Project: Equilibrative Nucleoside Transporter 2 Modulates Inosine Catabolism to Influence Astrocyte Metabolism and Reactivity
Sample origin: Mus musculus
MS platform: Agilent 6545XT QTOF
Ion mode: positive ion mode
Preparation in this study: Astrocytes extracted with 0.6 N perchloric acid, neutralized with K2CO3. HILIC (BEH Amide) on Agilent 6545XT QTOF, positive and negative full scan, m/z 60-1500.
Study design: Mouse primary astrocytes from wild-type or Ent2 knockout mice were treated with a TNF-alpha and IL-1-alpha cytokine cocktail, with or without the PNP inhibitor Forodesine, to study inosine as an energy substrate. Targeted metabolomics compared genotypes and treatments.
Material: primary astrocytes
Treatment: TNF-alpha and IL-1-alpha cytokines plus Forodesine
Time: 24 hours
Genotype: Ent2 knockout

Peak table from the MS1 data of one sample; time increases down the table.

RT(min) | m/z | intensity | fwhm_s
9.03 | 275.208 | 1.0e3 | 9
9.04 | 901.838 | 5.9e2 | 5
9.05 | 156.961 | 3.9e2 | 23
9.05 | 156.147 | 2.7e2 | 7
9.08 | 1114.639 | 4.1e2 | 4
9.08 | 902.199 | 3.8e2 | 4
9.08 | 399.347 | 3.5e2 | 11
9.08 | 122.096 | 3.3e2 | 8
9.09 | 400.648 | 5.8e2 | 10
9.09 | 304.898 | 3.4e2 | 29
9.09 | 84.045 | 2.7e2 | 5
9.09 | 421.328 | 2.5e2 | 3
9.10 | 902.019 | 6.4e2 | 5
9.10 | 116.071 | 2.6e2 | 4
9.15 | 109.064 | 4.4e2 | 11
9.16 | 111.081 | 5.4e2 | 21
9.17 | 153.138 | 3.3e2 | 8
9.20 | 1114.635 | 3.1e2 | 5
9.21 | 902.018 | 4.1e2 | 5
9.22 | 182.081 | 2.9e2 | 4
9.22 | 1116.456 | 2.3e2 | 4
9.23 | 100.075 | 2.8e2 | 8
9.24 | 156.148 | 3.1e2 | 9
9.24 | 156.962 | 2.7e2 | 3
9.26 | 1112.459 | 3.6e2 | 4
9.26 | 99.099 | 3.0e2 | 7
9.28 | 84.045 | 3.5e2 | 15
9.28 | 142.142 | 2.6e2 | 3
9.30 | 152.070 | 2.7e2 | 5
9.30 | 281.048 | 6.3e2 | 157
9.31 | 252.163 | 1.1e3 | 9
9.31 | 375.097 | 3.2e2 | 30
9.34 | 1114.726 | 3.2e2 | 5
9.34 | 413.264 | 2.5e2 | 5
9.35 | 143.154 | 3.9e2 | 18
9.35 | 111.044 | 3.0e2 | 4
9.35 | 153.091 | 5.5e2 | 20
9.35 | 109.064 | 4.3e2 | 5
9.36 | 111.080 | 4.8e2 | 3
9.36 | 147.169 | 3.3e2 | 7
